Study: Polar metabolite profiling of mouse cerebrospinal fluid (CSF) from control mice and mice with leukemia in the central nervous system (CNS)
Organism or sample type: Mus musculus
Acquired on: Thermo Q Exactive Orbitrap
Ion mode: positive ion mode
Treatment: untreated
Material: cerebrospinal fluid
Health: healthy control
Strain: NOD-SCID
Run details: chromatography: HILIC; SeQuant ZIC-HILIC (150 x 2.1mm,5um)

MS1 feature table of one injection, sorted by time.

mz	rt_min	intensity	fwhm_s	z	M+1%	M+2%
192.081	3.47	3.9e5	21	-	-	-
127.093	3.47	3.4e5	13	-	-	-
365.112	3.47	3.4e5	11	-	-	-
286.139	3.47	2.4e5	73	-	-	-
231.133	3.47	2.2e5	17	-	-	-
440.147	3.47	1.9e5	29	-	-	-
500.172	3.47	1.9e5	6	-	-	-
193.078	3.50	1.5e6	19	-	-	-
141.004	3.50	1.0e6	16	-	-	-
311.086	3.50	6.4e5	38	-	-	-
226.071	3.50	6.0e5	75	-	-	-
154.061	3.50	5.2e5	19	-	-	-
415.150	3.50	4.3e5	11	-	-	-
233.113	3.50	4.2e5	24	-	-	-
286.102	3.50	3.9e5	19	-	-	-
662.019	3.50	3.1e5	22	-	-	-
415.115	3.50	3.0e5	16	-	-	-
447.103	3.50	2.7e5	13	-	-	-
404.081	3.50	2.6e5	21	-	-	-
106.086	3.50	2.6e5	30	-	-	-
101.071	3.52	2.4e6	24	-	-	-
222.097	3.52	1.4e6	25	-	-	-
336.128	3.52	8.6e5	32	-	-	-
270.113	3.52	5.7e5	10	-	-	-
185.080	3.52	5.5e5	27	-	-	-
185.023	3.52	5.0e5	19	-	-	-
185.158	3.52	4.5e5	24	-	-	-
298.111	3.52	2.7e5	44	-	-	-
409.037	3.52	2.4e5	16	-	-	-
185.064	3.52	1.7e5	10	-	-	-
271.109	3.55	1.8e6	11	-	-	-
199.079	3.55	6.9e5	24	-	-	-
113.040	3.55	6.4e5	22	-	-	-
185.160	3.55	5.6e5	17	-	-	-
216.019	3.55	4.4e5	19	-	-	-
127.090	3.55	3.8e5	24	-	-	-
498.878	3.55	3.1e5	30	-	-	-
185.076	3.55	2.3e5	16	-	-	-
388.253	3.55	1.8e5	48	-	-	-
186.089	3.58	1.6e6	24	-	-	-
185.083	3.58	1.6e6	21	-	-	-
169.060	3.58	1.5e6	19	-	-	-
185.100	3.58	1.5e6	24	-	-	-
279.058	3.58	1.1e6	37	-	-	-
377.161	3.58	7.2e5	19	-	-	-
113.063	3.58	5.2e5	16	-	-	-
113.084	3.58	3.5e5	13	-	-	-
82.052	3.58	3.2e5	21	-	-	-
137.034	3.58	3.2e5	14	-	-	-
329.097	3.58	3.1e5	32	-	-	-
376.165	3.58	2.3e5	13	-	-	-
277.081	3.58	1.7e5	21	-	-	-
299.075	3.58	1.5e5	8	-	-	-
113.076	3.60	1.2e6	17	-	-	-
187.096	3.60	1.1e6	25	-	-	-
120.068	3.60	1.0e6	19	-	-	-
289.065	3.60	8.2e5	17	-	-	-
113.065	3.60	7.4e5	14	-	-	-
305.141	3.60	7.0e5	11	-	-	-
238.071	3.60	5.9e5	21	-	-	-
287.056	3.60	3.0e5	13	-	-	-
313.053	3.60	2.8e5	29	-	-	-
299.123	3.60	2.3e5	11	-	-	-
113.074	3.63	1.9e6	19	-	-	-
878.876	3.63	1.1e6	17	1	50	35
211.088	3.63	1.1e6	19	-	-	-
232.154	3.63	8.3e5	30	-	-	-
468.902	3.63	5.5e5	17	-	-	-
271.044	3.63	3.2e5	13	-	-	-
157.078	3.63	3.0e5	11	-	-	-
382.069	3.63	2.4e5	36	-	-	-
377.144	3.63	2.0e5	16	-	-	-
302.195	3.63	1.7e5	10	-	-	-
257.112	3.66	2.4e6	30	1	14	-
297.107	3.66	1.5e6	54	-	-	-
256.081	3.66	1.5e6	30	-	-	-
482.904	3.66	8.8e5	27	1	26	21
145.072	3.66	7.7e5	19	-	-	-
298.091	3.66	6.8e5	36	-	-	-
156.077	3.66	3.3e5	19	-	-	-
151.061	3.66	3.2e5	17	-	-	-
289.102	3.66	3.0e5	27	-	-	-
218.017	3.66	2.7e5	11	-	-	-
394.351	3.66	2.0e5	17	-	-	-
113.075	3.68	2.4e6	21	-	-	-
127.050	3.68	5.3e5	17	-	-	-
289.072	3.68	5.3e5	8	-	-	-
245.065	3.68	4.1e5	21	-	-	-
185.104	3.68	4.1e5	27	-	-	-
135.055	3.68	4.0e5	96	-	-	-
560.041	3.68	3.8e5	30	-	-	-
154.073	3.68	2.2e5	30	-	-	-
191.048	3.68	2.1e5	21	-	-	-
249.144	3.68	2.0e5	14	-	-	-
145.069	3.68	1.9e5	38	-	-	-
100.076	3.68	1.7e5	14	-	-	-
87.092	3.68	1.5e5	35	-	-	-
311.115	3.68	1.3e5	16	-	-	-
323.103	3.71	1.5e6	10	-	-	-
113.103	3.71	1.1e6	19	-	-	-
185.102	3.71	8.6e5	24	-	-	-
251.083	3.71	7.0e5	11	-	-	-
207.076	3.71	5.3e5	27	-	-	-
375.091	3.71	4.6e5	30	-	-	-
312.129	3.71	3.7e5	17	-	-	-
387.055	3.71	3.2e5	25	-	-	-
342.081	3.71	3.0e5	48	-	-	-
322.107	3.71	2.9e5	8	-	-	-
206.092	3.71	2.8e5	24	-	-	-
123.040	3.71	2.6e5	32	-	-	-
303.118	3.71	2.5e5	40	-	-	-
72.081	3.71	2.3e5	35	-	-	-
548.009	3.71	2.0e5	22	-	-	-
271.100	3.71	2.0e5	21	-	-	-
168.113	3.71	1.8e5	16	-	-	-
354.074	3.71	1.8e5	16	-	-	-
248.076	3.74	1.1e6	17	-	-	-
873.919	3.74	1.1e6	35	1	47	44
846.903	3.74	5.7e5	19	-	-	-
204.123	3.74	3.3e5	56	-	-	-
86.096	3.76	2.4e5	24	-	-	-
99.055	3.79	2.4e6	16	-	-	-
158.190	3.79	8.7e5	21	-	-	-
127.050	3.79	7.8e5	8	-	-	-
268.049	3.79	7.6e5	11	-	-	-
172.079	3.79	5.7e5	29	-	-	-
286.072	3.79	5.2e5	11	-	-	-
141.102	3.79	4.3e5	19	-	-	-
395.088	3.79	3.2e5	14	-	-	-
229.064	3.79	3.2e5	19	-	-	-
173.044	3.79	2.4e5	29	-	-	-
373.019	3.79	2.4e5	8	-	-	-
234.011	3.79	2.2e5	14	-	-	-
140.126	3.79	2.0e5	49	-	-	-
136.039	3.79	1.9e5	78	-	-	-
453.931	3.79	1.8e5	14	-	-	-
115.039	3.81	2.1e6	19	-	-	-
235.007	3.81	9.7e5	14	-	-	-
175.079	3.81	8.8e5	21	-	-	-
239.138	3.81	8.6e5	145	-	-	-
121.039	3.81	7.5e5	22	-	-	-
125.082	3.81	5.5e5	14	-	-	-
182.117	3.81	5.1e5	17	-	-	-
113.023	3.81	4.9e5	16	-	-	-
157.030	3.81	3.6e5	11	-	-	-
268.117	3.81	3.2e5	46	-	-	-
198.087	3.81	2.3e5	27	-	-	-
369.092	3.81	2.1e5	38	-	-	-
325.054	3.81	1.9e5	8	-	-	-
194.092	3.81	1.8e5	11	-	-	-
232.100	3.81	1.8e5	22	-	-	-
229.104	3.81	1.4e5	11	-	-	-
150.055	3.84	1.4e6	17	-	-	-
211.140	3.84	3.9e5	44	-	-	-
390.045	3.84	3.4e5	13	-	-	-
122.071	3.84	3.0e5	30	-	-	-
300.088	3.84	2.3e5	11	-	-	-
260.112	3.84	1.8e5	52	-	-	-
158.154	3.84	1.8e5	41	-	-	-
235.912	3.84	1.6e5	30	-	-	-
419.314	3.84	1.6e5	30	-	-	-
127.050	3.87	7.0e5	10	-	-	-
118.050	3.87	3.9e5	41	-	-	-
340.113	3.87	1.7e5	19	-	-	-
404.118	3.89	8.3e5	38	1	16	-
155.045	3.89	7.0e5	71	-	-	-
229.118	3.89	6.2e5	62	-	-	-
230.102	3.89	5.4e5	84	-	-	-
170.092	3.89	5.2e5	21	-	-	-
215.066	3.89	4.9e5	44	-	-	-
446.009	3.89	4.3e5	62	-	-	-
449.967	3.89	4.2e5	43	-	-	-
197.055	3.89	4.0e5	17	-	-	-
200.102	3.89	2.7e5	24	-	-	-
214.107	3.89	2.3e5	25	-	-	-
326.086	3.89	2.3e5	43	-	-	-
96.044	3.89	1.8e5	24	-	-	-
358.112	3.89	1.8e5	16	-	-	-
411.943	3.89	1.8e5	52	-	-	-
237.042	3.89	1.7e5	14	-	-	-
292.073	3.89	1.6e5	19	-	-	-
272.112	3.89	1.5e5	21	-	-	-
205.082	3.89	1.4e5	16	-	-	-
231.097	3.92	1.3e6	44	-	-	-
257.065	3.92	5.5e5	32	-	-	-
301.102	3.92	4.9e5	43	-	-	-
278.144	3.92	3.0e5	49	-	-	-
260.123	3.92	2.8e5	21	-	-	-
256.100	3.92	2.0e5	21	-	-	-
325.102	3.92	1.9e5	22	-	-	-
386.107	3.92	1.7e5	32	-	-	-
140.034	3.92	1.7e5	25	-	-	-
228.105	3.92	1.7e5	38	-	-	-
103.955	3.92	1.6e5	46	-	-	-
163.050	3.92	1.5e5	103	-	-	-
256.964	3.92	1.4e5	11	-	-	-
329.097	3.92	1.4e5	22	-	-	-
150.112	3.95	2.2e6	11	-	-	-
328.102	3.95	2.5e5	70	-	-	-
181.060	3.95	2.2e5	27	-	-	-
